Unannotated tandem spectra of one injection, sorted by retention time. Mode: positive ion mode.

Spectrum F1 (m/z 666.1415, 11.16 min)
115.076; 439 / 117.090; 527 / 174.074; 297 / 175.133; 569 / 186.125; 523 / 380.249; 377 / 389.250; 713 / 409.267; 814 /
438.292; 842 / 438.791; 557 / 447.297; 915 / 467.313; 585 / 467.814; 384 / 496.327; 446 / 503.319; 303 / 505.337; 1000 /
525.354; 465 / 554.370; 304 / 563.379; 658 / 621.421; 665 / 622.425; 307 / 663.474; 320

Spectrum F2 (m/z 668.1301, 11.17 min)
117.091; 89 / 175.133; 65 / 313.201; 52 / 351.227; 52 / 380.247; 67 / 389.252; 90 / 390.258; 56 / 409.270; 125 /
409.771; 55 / 438.292; 144 / 438.795; 75 / 447.295; 143 / 467.315; 141 / 467.814; 57 / 496.834; 74 / 505.333; 102 /
525.354; 73 / 525.858; 50 / 563.380; 68 / 564.383; 53 / 621.426; 145 / 668.127; 1000

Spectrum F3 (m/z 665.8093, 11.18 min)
99.081; 302 / 117.091; 720 / 175.133; 415 / 186.125; 477 / 233.176; 378 / 331.211; 324 / 371.242; 309 / 380.250; 469 /
389.254; 734 / 409.269; 848 / 409.772; 345 / 438.291; 620 / 438.790; 333 / 447.294; 1000 / 467.310; 608 / 467.818; 289 /
496.333; 370 / 496.833; 424 / 505.337; 669 / 525.350; 293 / 563.378; 568 / 621.420; 847

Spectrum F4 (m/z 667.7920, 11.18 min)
117.092; 60 / 157.103; 43 / 175.134; 41 / 233.177; 41 / 313.200; 30 / 371.242; 36 / 380.250; 55 / 380.751; 37 /
389.253; 75 / 409.269; 64 / 409.773; 30 / 438.290; 95 / 438.787; 35 / 447.292; 79 / 448.299; 30 / 467.312; 78 /
496.329; 86 / 505.338; 96 / 525.357; 43 / 563.378; 71 / 621.421; 93 / 667.794; 1000

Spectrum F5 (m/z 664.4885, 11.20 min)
99.081; 303 / 115.074; 327 / 117.091; 756 / 175.133; 450 / 186.124; 293 / 233.176; 344 / 313.199; 289 / 351.226; 336 /
380.247; 604 / 389.253; 752 / 409.270; 599 / 409.768; 337 / 438.290; 649 / 447.295; 1000 / 467.310; 583 / 467.815; 568 /
496.330; 441 / 505.339; 774 / 525.351; 357 / 563.379; 704 / 621.420; 757 / 622.422; 326

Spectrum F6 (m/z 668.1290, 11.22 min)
117.091; 100 / 157.103; 56 / 175.133; 62 / 186.126; 65 / 313.198; 52 / 351.227; 65 / 371.242; 57 / 380.249; 118 /
389.251; 112 / 409.268; 144 / 409.771; 86 / 438.291; 111 / 447.296; 172 / 467.312; 144 / 496.333; 78 / 505.336; 146 /
525.350; 66 / 554.376; 51 / 563.381; 85 / 621.422; 108 / 622.428; 54 / 668.128; 1000

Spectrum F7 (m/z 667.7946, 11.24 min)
117.091; 67 / 175.135; 45 / 186.124; 40 / 313.201; 32 / 331.211; 36 / 351.229; 28 / 371.244; 33 / 380.250; 51 /
389.253; 69 / 409.270; 65 / 409.771; 32 / 438.290; 57 / 438.791; 33 / 447.295; 106 / 448.303; 28 / 467.314; 79 /
496.332; 53 / 505.335; 90 / 525.352; 39 / 563.377; 90 / 621.422; 88 / 667.794; 1000

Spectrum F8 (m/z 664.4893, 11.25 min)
117.091; 545 / 157.105; 313 / 175.133; 485 / 186.126; 395 / 233.176; 345 / 313.199; 429 / 351.228; 341 / 380.248; 608 /
389.251; 831 / 409.269; 815 / 409.773; 362 / 438.292; 927 / 438.792; 463 / 447.295; 1000 / 467.313; 550 / 467.813; 322 /
496.329; 694 / 496.834; 404 / 505.338; 896 / 525.354; 381 / 563.381; 706 / 621.423; 614

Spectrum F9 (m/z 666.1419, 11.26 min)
117.091; 740 / 175.133; 542 / 186.125; 331 / 233.175; 384 / 351.225; 266 / 380.247; 431 / 389.253; 818 / 409.269; 577 /
409.772; 364 / 438.289; 604 / 438.796; 358 / 447.293; 934 / 467.313; 546 / 467.814; 424 / 496.333; 551 / 496.833; 278 /
505.338; 1000 / 525.355; 355 / 563.379; 815 / 564.382; 263 / 621.419; 889 / 622.424; 260

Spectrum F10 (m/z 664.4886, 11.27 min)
117.091; 543 / 175.134; 566 / 186.126; 377 / 313.201; 292 / 331.210; 404 / 351.227; 294 / 371.241; 269 / 380.249; 458 /
389.253; 761 / 409.267; 763 / 409.770; 276 / 438.292; 670 / 438.792; 284 / 447.293; 1000 / 467.314; 575 / 496.332; 468 /
496.832; 325 / 505.335; 824 / 525.354; 344 / 563.376; 888 / 621.416; 722 / 622.421; 332

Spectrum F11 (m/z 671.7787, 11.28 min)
117.091; 37 / 174.073; 62 / 203.097; 50 / 204.093; 39 / 209.032; 48 / 232.116; 74 / 247.053; 41 / 249.065; 68 /
305.092; 42 / 365.141; 37 / 389.253; 49 / 447.293; 73 / 481.229; 34 / 505.337; 63 / 563.378; 66 / 621.423; 89 /
667.796; 111 / 668.127; 1000 / 668.461; 752 / 668.799; 378 / 669.128; 99 / 669.466; 60

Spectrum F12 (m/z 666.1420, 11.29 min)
117.091; 513 / 157.122; 305 / 175.133; 429 / 186.125; 402 / 313.200; 357 / 351.226; 334 / 380.250; 513 / 389.251; 830 /
409.268; 778 / 438.290; 656 / 438.791; 309 / 447.294; 1000 / 467.314; 685 / 467.816; 397 / 496.335; 492 / 496.835; 341 /
505.336; 945 / 506.338; 302 / 525.350; 325 / 563.378; 701 / 621.419; 733 / 622.423; 291

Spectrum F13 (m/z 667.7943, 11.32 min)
117.091; 67 / 175.134; 50 / 351.228; 33 / 371.244; 38 / 380.249; 57 / 389.254; 65 / 409.269; 65 / 438.291; 70 /
438.790; 42 / 447.296; 104 / 448.299; 35 / 467.309; 61 / 467.815; 35 / 496.333; 65 / 496.835; 39 / 505.336; 89 /
525.352; 45 / 563.378; 78 / 564.384; 33 / 621.423; 86 / 622.424; 32 / 667.793; 1000

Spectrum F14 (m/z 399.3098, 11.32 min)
115.964; 73 / 116.971; 81 / 117.960; 41 / 133.975; 52 / 147.118; 41 / 248.070; 51 / 352.680; 166 / 353.180; 30 /
397.298; 31 / 399.309; 1000

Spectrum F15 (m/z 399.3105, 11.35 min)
115.965; 83 / 116.973; 48 / 117.960; 53 / 133.976; 28 / 149.986; 39 / 191.145; 24 / 248.069; 29 / 344.663; 30 /
352.681; 120 / 353.680; 37 / 397.296; 44 / 399.310; 1000

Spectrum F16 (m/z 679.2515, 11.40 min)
115.076; 30 / 157.125; 24 / 175.133; 25 / 176.140; 23 / 189.005; 23 / 337.107; 523 / 338.110; 124 / 339.106; 20 /
365.138; 1000 / 366.139; 304 / 367.146; 25 / 371.242; 22 / 380.249; 24 / 409.273; 24 / 447.297; 47 / 467.311; 26 /
505.345; 36 / 676.787; 46 / 677.130; 50 / 677.456; 61

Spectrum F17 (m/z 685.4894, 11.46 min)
117.092; 774 / 175.133; 532 / 186.126; 577 / 233.174; 288 / 313.201; 299 / 351.226; 318 / 380.249; 331 / 389.248; 610 /
409.266; 580 / 438.289; 825 / 438.793; 346 / 447.295; 1000 / 467.314; 473 / 467.810; 344 / 496.333; 514 / 505.335; 948 /
525.359; 267 / 554.375; 385 / 563.384; 637 / 621.419; 989 / 622.417; 298 / 679.462; 845

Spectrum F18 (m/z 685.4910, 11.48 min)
117.091; 807 / 157.103; 329 / 175.133; 588 / 186.126; 503 / 233.178; 343 / 351.229; 518 / 371.243; 390 / 380.247; 549 /
389.250; 627 / 409.272; 727 / 438.290; 650 / 438.794; 391 / 447.292; 934 / 467.314; 633 / 467.814; 326 / 496.326; 401 /
505.336; 861 / 525.355; 382 / 554.376; 380 / 563.379; 605 / 621.416; 807 / 679.462; 1000

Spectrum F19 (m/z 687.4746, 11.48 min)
117.091; 82 / 175.134; 59 / 186.126; 59 / 313.202; 56 / 380.249; 86 / 389.253; 138 / 409.266; 121 / 409.771; 106 /
438.291; 173 / 438.790; 78 / 447.294; 170 / 467.313; 168 / 496.327; 75 / 496.834; 62 / 505.337; 129 / 525.353; 111 /
525.857; 54 / 563.379; 139 / 621.425; 98 / 679.461; 131 / 680.462; 63 / 687.474; 1000

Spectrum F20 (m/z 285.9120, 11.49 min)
115.965; 530 / 116.972; 503 / 118.967; 226 / 133.975; 312 / 192.875; 180 / 210.885; 577 / 212.881; 306 / 215.890; 182 /
220.871; 309 / 228.895; 1000 / 229.898; 149 / 230.888; 426 / 233.901; 703 / 235.897; 234 / 238.880; 566 / 240.874; 155 /
246.907; 459 / 248.902; 149 / 251.912; 365 / 253.907; 148 / 256.890; 410 / 258.885; 175

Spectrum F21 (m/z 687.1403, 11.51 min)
117.092; 42 / 186.127; 42 / 313.198; 36 / 371.240; 40 / 380.250; 60 / 389.252; 63 / 409.270; 91 / 409.771; 38 /
438.289; 70 / 438.791; 53 / 447.297; 104 / 467.313; 71 / 467.814; 39 / 496.333; 61 / 505.335; 65 / 525.354; 43 /
554.373; 43 / 563.377; 75 / 621.421; 74 / 679.463; 89 / 680.469; 40 / 687.140; 1000

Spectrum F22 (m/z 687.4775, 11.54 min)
117.091; 83 / 175.133; 67 / 186.125; 51 / 313.198; 50 / 351.225; 55 / 371.241; 51 / 380.249; 109 / 389.253; 104 /
409.270; 120 / 438.288; 146 / 447.294; 118 / 467.307; 120 / 496.335; 89 / 505.336; 118 / 525.353; 79 / 554.376; 54 /
563.380; 102 / 621.423; 120 / 622.422; 48 / 679.463; 161 / 680.465; 55 / 687.477; 1000

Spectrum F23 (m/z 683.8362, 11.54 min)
117.091; 796 / 157.104; 359 / 175.133; 815 / 186.125; 479 / 233.177; 429 / 351.229; 451 / 366.141; 518 / 380.248; 404 /
389.251; 1000 / 409.270; 881 / 438.294; 710 / 438.791; 372 / 447.295; 980 / 467.312; 809 / 496.332; 607 / 496.833; 352 /
505.337; 803 / 525.351; 369 / 563.380; 787 / 621.421; 723 / 622.433; 358 / 679.463; 866

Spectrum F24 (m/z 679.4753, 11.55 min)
117.091; 136 / 157.123; 79 / 175.134; 102 / 186.125; 104 / 313.199; 69 / 337.105; 511 / 338.109; 86 / 351.228; 62 /
365.138; 1000 / 366.140; 183 / 380.248; 94 / 389.252; 129 / 409.271; 126 / 438.288; 114 / 447.293; 168 / 467.312; 86 /
496.337; 99 / 505.335; 143 / 525.351; 82 / 563.381; 117 / 621.417; 79 / 679.467; 127

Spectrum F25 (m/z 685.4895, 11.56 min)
99.081; 299 / 117.091; 583 / 175.134; 448 / 186.125; 302 / 233.177; 337 / 331.210; 342 / 371.243; 381 / 380.249; 444 /
389.253; 751 / 409.271; 667 / 438.289; 803 / 447.295; 1000 / 467.311; 646 / 467.813; 477 / 496.330; 589 / 496.836; 380 /
505.334; 832 / 525.352; 351 / 554.375; 306 / 563.379; 730 / 621.418; 809 / 679.461; 815

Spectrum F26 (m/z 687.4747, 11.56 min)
117.091; 75 / 175.133; 60 / 313.199; 57 / 351.225; 69 / 380.245; 88 / 389.252; 98 / 409.268; 133 / 409.770; 58 /
438.288; 125 / 438.791; 79 / 447.293; 137 / 467.311; 94 / 467.812; 53 / 496.333; 90 / 496.837; 69 / 505.335; 86 /
525.353; 87 / 554.372; 66 / 563.375; 85 / 621.419; 127 / 679.461; 137 / 687.476; 1000

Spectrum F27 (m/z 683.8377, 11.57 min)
117.091; 568 / 175.133; 615 / 186.124; 484 / 233.177; 547 / 313.200; 411 / 365.136; 379 / 380.248; 660 / 380.748; 413 /
389.254; 746 / 409.269; 768 / 438.292; 681 / 438.790; 421 / 447.293; 1000 / 467.314; 828 / 467.814; 406 / 496.332; 644 /
505.337; 789 / 525.351; 498 / 563.379; 838 / 621.419; 902 / 679.461; 789 / 680.464; 428

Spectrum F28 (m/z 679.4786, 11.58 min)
115.076; 59 / 117.091; 125 / 157.104; 76 / 175.133; 82 / 337.105; 439 / 338.108; 96 / 351.230; 77 / 365.138; 1000 /
366.141; 209 / 371.239; 59 / 380.247; 96 / 389.257; 125 / 409.269; 129 / 438.290; 155 / 447.294; 138 / 467.312; 99 /
467.811; 71 / 496.333; 85 / 505.334; 168 / 525.862; 85 / 563.380; 126 / 621.422; 107

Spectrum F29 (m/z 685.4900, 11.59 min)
117.091; 548 / 157.104; 357 / 175.133; 582 / 186.124; 331 / 313.200; 336 / 331.211; 381 / 351.227; 346 / 380.252; 313 /
389.254; 817 / 409.270; 691 / 438.289; 768 / 447.294; 1000 / 467.309; 664 / 467.813; 425 / 496.330; 530 / 496.834; 363 /
505.340; 860 / 525.351; 406 / 563.378; 789 / 621.420; 682 / 679.463; 918 / 680.467; 310

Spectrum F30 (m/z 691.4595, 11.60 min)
117.090; 109 / 155.081; 161 / 174.071; 161 / 203.097; 188 / 209.033; 111 / 232.114; 112 / 233.112; 101 / 249.060; 94 /
261.137; 130 / 505.344; 103 / 539.279; 105 / 563.382; 106 / 621.417; 168 / 655.360; 91 / 679.458; 169 / 687.138; 99 /
687.469; 236 / 687.807; 1000 / 688.142; 753 / 688.476; 318 / 688.812; 114 / 691.464; 93

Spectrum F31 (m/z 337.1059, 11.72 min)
115.963; 48 / 335.185; 160 / 335.220; 52 / 337.105; 1000

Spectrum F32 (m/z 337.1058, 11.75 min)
115.964; 54 / 335.183; 161 / 337.107; 1000

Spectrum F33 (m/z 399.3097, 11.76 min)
115.964; 114 / 116.972; 36 / 117.959; 27 / 133.970; 26 / 397.292; 27 / 399.309; 1000

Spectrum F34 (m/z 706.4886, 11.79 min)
117.090; 55 / 186.126; 35 / 233.175; 34 / 351.225; 44 / 365.137; 464 / 366.138; 84 / 380.252; 48 / 389.250; 79 /
409.275; 62 / 438.288; 96 / 447.298; 84 / 467.312; 78 / 467.809; 33 / 496.331; 70 / 505.330; 63 / 506.343; 41 /
525.850; 35 / 554.373; 39 / 563.373; 47 / 621.421; 37 / 679.460; 65 / 706.486; 1000

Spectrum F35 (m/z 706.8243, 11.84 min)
117.090; 62 / 175.133; 60 / 351.229; 54 / 365.137; 410 / 366.141; 104 / 380.251; 65 / 389.251; 95 / 409.269; 136 /
409.777; 55 / 438.290; 100 / 438.793; 71 / 447.293; 162 / 467.311; 83 / 496.334; 113 / 496.836; 49 / 505.336; 88 /
525.355; 56 / 563.376; 82 / 583.396; 52 / 621.418; 118 / 679.462; 102 / 706.821; 1000

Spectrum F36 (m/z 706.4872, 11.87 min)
117.091; 54 / 175.134; 34 / 331.208; 35 / 351.224; 39 / 365.136; 192 / 366.141; 46 / 380.251; 40 / 389.251; 60 /
409.266; 70 / 438.289; 84 / 438.790; 39 / 447.295; 75 / 467.311; 81 / 496.331; 62 / 496.834; 31 / 505.336; 55 /
525.353; 41 / 554.875; 29 / 563.377; 68 / 621.416; 64 / 679.457; 59 / 706.488; 1000

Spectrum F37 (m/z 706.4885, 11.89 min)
117.091; 53 / 175.133; 34 / 186.125; 37 / 351.228; 42 / 365.136; 149 / 366.141; 40 / 380.247; 56 / 389.251; 51 /
409.272; 83 / 438.286; 72 / 438.792; 43 / 447.294; 80 / 467.312; 73 / 467.809; 38 / 496.330; 73 / 505.335; 66 /
525.353; 44 / 563.378; 48 / 621.420; 62 / 679.461; 65 / 680.466; 37 / 706.486; 1000

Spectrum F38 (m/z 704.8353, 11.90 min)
117.090; 303 / 175.134; 278 / 186.125; 244 / 351.226; 218 / 365.137; 1000 / 371.243; 205 / 380.246; 426 / 389.249; 496 /
409.271; 562 / 409.769; 263 / 438.290; 624 / 447.295; 512 / 467.310; 476 / 496.335; 456 / 496.833; 209 / 505.331; 400 /
525.351; 222 / 525.853; 224 / 563.376; 418 / 621.420; 530 / 679.460; 436 / 680.460; 229

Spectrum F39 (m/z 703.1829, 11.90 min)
117.092; 610 / 175.134; 518 / 186.125; 463 / 313.202; 522 / 365.138; 849 / 371.245; 482 / 380.243; 679 / 389.250; 958 /
409.269; 948 / 409.768; 405 / 438.286; 1000 / 438.790; 440 / 447.293; 913 / 467.310; 943 / 496.333; 706 / 496.834; 367 /
505.338; 797 / 525.355; 706 / 563.377; 856 / 621.416; 961 / 679.460; 849 / 680.467; 495

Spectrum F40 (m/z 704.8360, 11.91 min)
117.091; 362 / 175.135; 264 / 365.136; 1000 / 380.247; 360 / 389.252; 385 / 409.267; 450 / 409.772; 211 / 438.288; 654 /
438.790; 253 / 447.294; 552 / 467.309; 538 / 467.812; 260 / 496.335; 320 / 496.835; 218 / 505.334; 493 / 525.354; 476 /
525.855; 212 / 554.375; 221 / 563.377; 353 / 621.418; 449 / 679.461; 449 / 680.469; 240

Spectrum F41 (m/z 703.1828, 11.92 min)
117.091; 729 / 175.133; 620 / 313.198; 341 / 351.224; 461 / 365.137; 1000 / 380.247; 567 / 389.253; 729 / 409.269; 672 /
409.769; 457 / 438.291; 674 / 438.789; 406 / 447.293; 783 / 467.310; 595 / 467.811; 308 / 496.332; 489 / 496.835; 375 /
505.333; 754 / 525.853; 326 / 563.378; 684 / 621.422; 492 / 679.462; 641 / 680.462; 371

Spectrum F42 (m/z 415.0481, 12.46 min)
105.033; 311 / 106.036; 29 / 149.059; 1000 / 150.062; 110 / 150.985; 130 / 168.996; 79 / 177.000; 49 / 194.974; 55 /
195.011; 77 / 212.985; 161 / 220.990; 66 / 230.996; 58 / 239.000; 224 / 257.013; 46 / 265.011; 76 / 283.028; 306 /
284.027; 30 / 371.042; 37

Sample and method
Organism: Homo sapiens
Mass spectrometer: maXis
Preparation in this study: Samples extracted with ethanol; C18 reversed-phase UPLC on a Bruker maXis Impact QTOF, positive polarity LC-MS/MS.
Method: C18 RP-UPLC maXis Impact positive mode
Clinical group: healthy late preterm infant
Material: oral cavity swab
